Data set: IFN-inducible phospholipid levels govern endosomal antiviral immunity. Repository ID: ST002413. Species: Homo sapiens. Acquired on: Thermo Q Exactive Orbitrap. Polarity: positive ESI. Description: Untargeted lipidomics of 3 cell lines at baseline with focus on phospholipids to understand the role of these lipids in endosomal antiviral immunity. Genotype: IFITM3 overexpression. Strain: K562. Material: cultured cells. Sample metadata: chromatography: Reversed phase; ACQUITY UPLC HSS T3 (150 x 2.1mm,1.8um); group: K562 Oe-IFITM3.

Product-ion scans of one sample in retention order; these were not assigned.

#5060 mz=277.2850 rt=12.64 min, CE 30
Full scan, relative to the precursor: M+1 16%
[57.0708, 97] / [59.0613, 204] / [86.0973, 57] / [92.0765, 119] / [98.9760, 245] / [116.9861, 87] / [132.1384, 400] / [145.8212, 51] / [146.1540, 999] / [147.1573, 83] / [149.0234, 515] / [153.9670, 115] / [158.9731, 108] / [172.1687, 62] / [176.9829, 215] / [177.0188, 72] / [177.9784, 80] / [194.9932, 103] / [195.9894, 188]

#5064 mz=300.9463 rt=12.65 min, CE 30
[59.0612, 999] / [136.9406, 248] / [152.1493, 213] / [155.8089, 239] / [240.2321, 838] / [267.2914, 276]

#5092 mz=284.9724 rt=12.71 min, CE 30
[57.0709, 570] / [59.0613, 594] / [61.9816, 282] / [95.0860, 401] / [97.1020, 406] / [130.9363, 273] / [179.1066, 337] / [249.1846, 999] / [267.1947, 326]

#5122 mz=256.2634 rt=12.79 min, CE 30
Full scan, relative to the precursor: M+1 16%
[59.0612, 999] / [74.9506, 294] / [85.0503, 308] / [140.1045, 579] / [147.0029, 339] / [199.2478, 424] / [256.2625, 587]

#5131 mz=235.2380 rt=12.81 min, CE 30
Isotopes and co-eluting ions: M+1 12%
[118.1229, 999] / [119.1263, 72] / [132.1384, 73]

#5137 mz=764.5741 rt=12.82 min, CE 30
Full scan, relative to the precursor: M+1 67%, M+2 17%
[59.5781, 100] / [65.2407, 99] / [70.5830, 99] / [89.0604, 279] / [102.1282, 999] / [104.3580, 119] / [117.8419, 114] / [200.3462, 108] / [359.4465, 117]

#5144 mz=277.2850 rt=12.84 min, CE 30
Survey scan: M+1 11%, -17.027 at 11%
[57.0708, 130] / [59.0612, 230] / [92.0780, 120] / [98.9758, 245] / [116.9859, 116] / [132.1385, 473] / [135.9575, 91] / [146.1539, 999] / [149.0234, 542] / [150.0267, 74] / [153.9670, 112] / [158.9723, 125] / [166.8662, 53] / [168.0812, 53] / [176.9832, 232] / [178.8006, 53] / [192.0419, 56] / [194.1288, 55] / [194.9922, 108] / [195.9884, 129]

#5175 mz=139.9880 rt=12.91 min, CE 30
[56.0504, 196] / [57.0708, 75] / [58.0660, 999] / [70.0659, 88] / [72.0816, 399] / [84.0815, 250] / [86.0970, 39] / [124.1122, 31]

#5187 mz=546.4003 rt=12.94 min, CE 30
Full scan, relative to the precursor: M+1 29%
[50.0041, 364] / [51.0399, 385] / [59.0613, 999] / [71.0862, 502] / [89.0603, 811] / [102.1283, 623] / [103.1237, 479] / [107.1466, 442] / [162.8614, 469] / [289.9811, 519] / [325.2874, 578] / [453.7247, 536]

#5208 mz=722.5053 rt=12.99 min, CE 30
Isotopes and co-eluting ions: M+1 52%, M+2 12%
[59.0612, 999] / [89.0602, 511] / [133.0857, 675] / [148.8177, 345] / [246.1202, 330] / [268.0225, 364] / [568.4580, 388] / [589.4507, 407]

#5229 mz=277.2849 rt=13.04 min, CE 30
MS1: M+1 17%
[50.9248, 51] / [57.0709, 172] / [59.0613, 343] / [65.9186, 59] / [92.0740, 72] / [92.0793, 146] / [98.9761, 203] / [112.8961, 71] / [114.8939, 83] / [116.9862, 105] / [132.1384, 458] / [135.9573, 102] / [146.1540, 999] / [147.1570, 79] / [149.0119, 87] / [149.0233, 609] / [150.0264, 83] / [153.9667, 171] / [158.9720, 153] / [167.0329, 68] / [174.0304, 74] / [175.9854, 87] / [176.9832, 356] / [177.0182, 68] / [192.0406, 82] / [194.9921, 149] / [195.9887, 192] / [223.8470, 72]

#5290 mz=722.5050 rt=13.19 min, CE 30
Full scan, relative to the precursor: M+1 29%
[58.9097, 311] / [59.0613, 999] / [66.0490, 352] / [89.0603, 725] / [515.9919, 438] / [700.2177, 577]

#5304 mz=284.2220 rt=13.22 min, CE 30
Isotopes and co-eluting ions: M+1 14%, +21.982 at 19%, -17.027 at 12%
[59.0612, 873] / [69.0706, 454] / [83.0861, 683] / [88.9870, 478] / [95.0864, 389] / [136.9417, 424] / [196.8463, 484] / [249.1849, 999] / [284.2192, 581]

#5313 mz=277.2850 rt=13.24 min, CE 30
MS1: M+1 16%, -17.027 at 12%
[57.0708, 88] / [59.0612, 582] / [92.0792, 131] / [98.9759, 272] / [104.1074, 75] / [116.9860, 145] / [125.8532, 74] / [132.1384, 576] / [133.9891, 108] / [146.1540, 999] / [146.8505, 70] / [147.1569, 123] / [149.0231, 469] / [153.9675, 128] / [158.0128, 93] / [158.9725, 199] / [174.0313, 86] / [176.9827, 322] / [192.0426, 87] / [194.9921, 164] / [195.9893, 205]

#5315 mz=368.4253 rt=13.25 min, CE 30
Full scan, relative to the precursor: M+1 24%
[59.0612, 999] / [102.1282, 355] / [130.0865, 221] / [220.0327, 293] / [368.4244, 997]

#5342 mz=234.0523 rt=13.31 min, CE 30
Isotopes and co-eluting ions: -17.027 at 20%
[118.1229, 999] / [119.1263, 65] / [132.1383, 104]

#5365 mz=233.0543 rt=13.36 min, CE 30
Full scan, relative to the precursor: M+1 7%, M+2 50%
[118.1228, 999] / [132.1383, 105]

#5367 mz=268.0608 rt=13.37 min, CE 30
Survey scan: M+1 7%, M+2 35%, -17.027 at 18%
[59.0613, 999] / [81.0432, 50] / [95.0861, 39] / [98.9845, 33] / [102.1280, 104] / [104.9928, 141] / [151.9544, 33] / [174.0309, 48] / [192.0418, 56] / [205.9866, 31] / [210.0070, 218] / [211.0080, 30] / [212.0042, 91]

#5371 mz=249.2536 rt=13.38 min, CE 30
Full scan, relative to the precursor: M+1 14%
[118.1229, 378] / [132.1384, 999] / [133.1418, 86] / [191.0098, 32]

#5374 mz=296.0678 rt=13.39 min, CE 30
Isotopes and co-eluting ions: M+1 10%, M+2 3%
[58.9191, 43] / [59.0613, 652] / [92.0776, 48] / [115.9795, 53] / [117.1380, 48] / [132.0068, 192] / [132.9907, 116] / [133.0046, 240] / [133.9885, 520] / [135.9566, 68] / [151.0148, 236] / [151.9984, 106] / [153.9666, 71] / [156.0065, 102] / [157.0045, 202] / [158.0022, 64] / [173.0334, 253] / [174.0171, 88] / [174.0307, 509] / [175.0150, 283] / [175.0277, 82] / [176.9835, 69] / [177.9782, 51] / [191.0437, 137] / [192.0415, 999] / [193.0412, 68] / [193.9961, 57] / [194.0243, 53] / [194.9930, 111] / [195.9897, 73] / [238.0149, 125] / [255.0273, 74] / [256.0246, 213]

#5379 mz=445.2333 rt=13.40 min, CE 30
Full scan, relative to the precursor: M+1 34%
[50.9783, 62] / [51.2228, 58] / [53.2561, 61] / [55.5488, 67] / [56.1410, 55] / [59.0613, 999] / [80.5098, 58] / [88.8539, 64] / [106.2507, 73] / [107.9673, 104] / [111.3160, 73] / [228.4982, 76]

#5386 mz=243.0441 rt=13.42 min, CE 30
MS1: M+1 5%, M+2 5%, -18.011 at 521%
[59.0613, 173] / [98.9758, 114] / [122.9898, 110] / [124.9867, 80] / [126.9851, 70] / [138.9843, 58] / [139.9684, 116] / [139.9972, 759] / [140.9814, 536] / [140.9981, 156] / [141.9655, 115] / [141.9961, 786] / [142.9801, 414] / [143.9642, 54] / [156.0111, 59] / [158.0079, 999] / [159.0090, 189] / [160.0067, 855] / [163.9970, 128] / [165.9654, 59] / [165.9962, 125] / [167.9638, 54] / [176.9833, 93] / [180.9956, 76] / [181.0241, 101] / [181.9804, 112] / [182.0078, 427] / [182.9918, 206] / [183.0090, 107] / [183.0212, 100] / [183.9753, 54] / [184.0067, 402] / [184.9908, 221] / [199.0344, 275] / [200.0357, 68] / [201.0333, 317]

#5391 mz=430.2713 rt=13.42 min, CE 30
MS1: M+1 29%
[59.0612, 999] / [104.9927, 493] / [107.9674, 256] / [173.0334, 239] / [174.0311, 286] / [175.0287, 167] / [191.0434, 150] / [192.0414, 489] / [221.7604, 113] / [273.8461, 123]

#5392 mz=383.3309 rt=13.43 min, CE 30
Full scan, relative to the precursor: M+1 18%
[59.0612, 999] / [74.8799, 172] / [80.9486, 333] / [100.1130, 299] / [104.9928, 463] / [107.9672, 436] / [109.0648, 320] / [117.0900, 171] / [136.9400, 237] / [172.1447, 211] / [212.8176, 215] / [346.3119, 236] / [383.3293, 477]

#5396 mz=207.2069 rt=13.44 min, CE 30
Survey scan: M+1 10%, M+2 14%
[59.0613, 47] / [62.0609, 30] / [104.1074, 999] / [105.1106, 52] / [119.9788, 71] / [121.9757, 67] / [123.9745, 47] / [163.9684, 135] / [165.9653, 114] / [167.9641, 73] / [181.9791, 88] / [183.9758, 80] / [185.9747, 71]

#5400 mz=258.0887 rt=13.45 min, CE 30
[59.0613, 141] / [81.0430, 125] / [98.9758, 999] / [104.9926, 37] / [114.9830, 141] / [116.9862, 433] / [117.0229, 45] / [133.0046, 63] / [133.9886, 133] / [134.9965, 131] / [135.9567, 91] / [140.0020, 122] / [153.9674, 94] / [157.0047, 97] / [157.9748, 49] / [158.0124, 162] / [158.9725, 351] / [159.0330, 60] / [173.0332, 48] / [174.0310, 184] / [175.0152, 141] / [175.9854, 144] / [176.0226, 78] / [176.9831, 488] / [177.0176, 42] / [177.0432, 127] / [177.9802, 48] / [192.0416, 338] / [194.9934, 72] / [195.0546, 40]

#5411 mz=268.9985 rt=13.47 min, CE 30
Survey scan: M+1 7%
[59.0613, 398] / [62.9826, 74] / [104.9927, 999] / [107.9673, 68] / [117.1387, 160] / [121.9758, 33] / [154.1209, 35] / [165.9656, 54] / [167.9640, 75] / [183.9763, 49] / [185.9750, 34] / [186.9953, 79] / [192.0421, 43] / [210.0075, 79] / [212.0052, 39]

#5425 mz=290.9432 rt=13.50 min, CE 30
[62.9826, 365] / [64.9785, 166] / [80.0702, 155] / [104.9929, 716] / [128.9540, 999] / [146.1545, 273] / [164.9209, 567] / [175.1460, 162] / [217.7940, 169] / [218.7475, 162] / [231.0760, 357] / [233.0706, 201]

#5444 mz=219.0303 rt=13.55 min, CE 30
[104.1074, 333] / [118.1229, 999]

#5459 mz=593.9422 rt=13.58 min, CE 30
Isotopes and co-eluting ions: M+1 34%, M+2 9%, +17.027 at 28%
[60.0688, 452] / [71.0863, 493] / [92.0782, 555] / [97.0685, 581] / [128.9538, 999]

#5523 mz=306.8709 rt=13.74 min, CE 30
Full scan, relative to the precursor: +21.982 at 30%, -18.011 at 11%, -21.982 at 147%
[55.8902, 470] / [92.0775, 951] / [93.9997, 479] / [118.1229, 995] / [164.9305, 919] / [186.9114, 999] / [211.2538, 567] / [226.9036, 622] / [283.7902, 594] / [288.8585, 646]

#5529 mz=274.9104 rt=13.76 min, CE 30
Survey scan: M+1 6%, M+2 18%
[71.1010, 159] / [105.0100, 168] / [128.9537, 999] / [146.1537, 563] / [174.1127, 172] / [247.8046, 217]

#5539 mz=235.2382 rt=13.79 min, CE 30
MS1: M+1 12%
[118.1229, 999] / [119.1263, 68] / [128.9537, 43] / [132.1384, 112]

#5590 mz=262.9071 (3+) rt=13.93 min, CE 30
[59.6406, 46] / [77.1960, 58] / [95.2068, 57] / [103.4491, 52] / [106.0848, 55] / [132.1383, 976] / [133.1419, 130] / [140.0797, 56] / [142.9480, 186] / [146.1539, 207] / [163.0180, 74] / [164.9303, 999] / [181.9595, 56] / [244.8961, 102] / [246.2695, 58] / [261.1301, 102] / [266.7155, 65] / [318.6871, 57] / [634.5953, 93]

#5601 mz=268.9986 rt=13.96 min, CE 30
[60.9230, 159] / [98.9847, 421] / [104.9928, 999] / [142.0356, 166] / [186.9121, 471] / [197.0396, 166] / [204.9230, 175]

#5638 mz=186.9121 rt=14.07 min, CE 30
[104.9925, 668] / [113.8681, 344] / [124.1122, 879] / [124.9378, 322] / [142.9480, 490] / [170.1542, 999] / [184.0736, 754] / [184.1695, 870] / [185.1649, 454] / [186.9119, 824]

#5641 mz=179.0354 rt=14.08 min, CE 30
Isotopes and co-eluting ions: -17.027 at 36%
[98.9759, 722] / [105.0609, 134] / [116.9863, 409] / [118.0863, 351] / [118.1225, 244] / [119.0494, 340] / [134.9966, 212] / [138.9926, 999] / [140.1044, 425] / [140.9909, 446] / [161.9926, 148] / [177.1369, 191] / [179.0352, 531]

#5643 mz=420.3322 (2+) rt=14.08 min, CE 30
[66.7413, 165] / [73.5192, 179] / [139.1811, 155] / [151.0464, 162] / [171.1380, 999] / [234.8315, 156] / [251.9825, 164] / [255.4593, 147] / [277.9612, 149] / [296.8046, 173] / [333.4470, 143] / [346.1740, 171] / [358.4334, 170] / [468.5534, 194] / [510.9557, 170]

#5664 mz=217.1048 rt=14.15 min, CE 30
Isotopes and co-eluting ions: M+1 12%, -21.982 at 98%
[61.0064, 238] / [98.9756, 387] / [114.0917, 283] / [122.0974, 259] / [155.1184, 471] / [215.1765, 669] / [217.1046, 999]

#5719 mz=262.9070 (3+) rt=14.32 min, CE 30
[72.6275, 70] / [77.1961, 78] / [90.7700, 85] / [92.0765, 103] / [98.9760, 132] / [132.1384, 964] / [133.1418, 134] / [142.9481, 226] / [144.6988, 84] / [146.1539, 241] / [159.3244, 82] / [164.9304, 999] / [196.9820, 80] / [202.9560, 90] / [387.9023, 95] / [450.3521, 92]
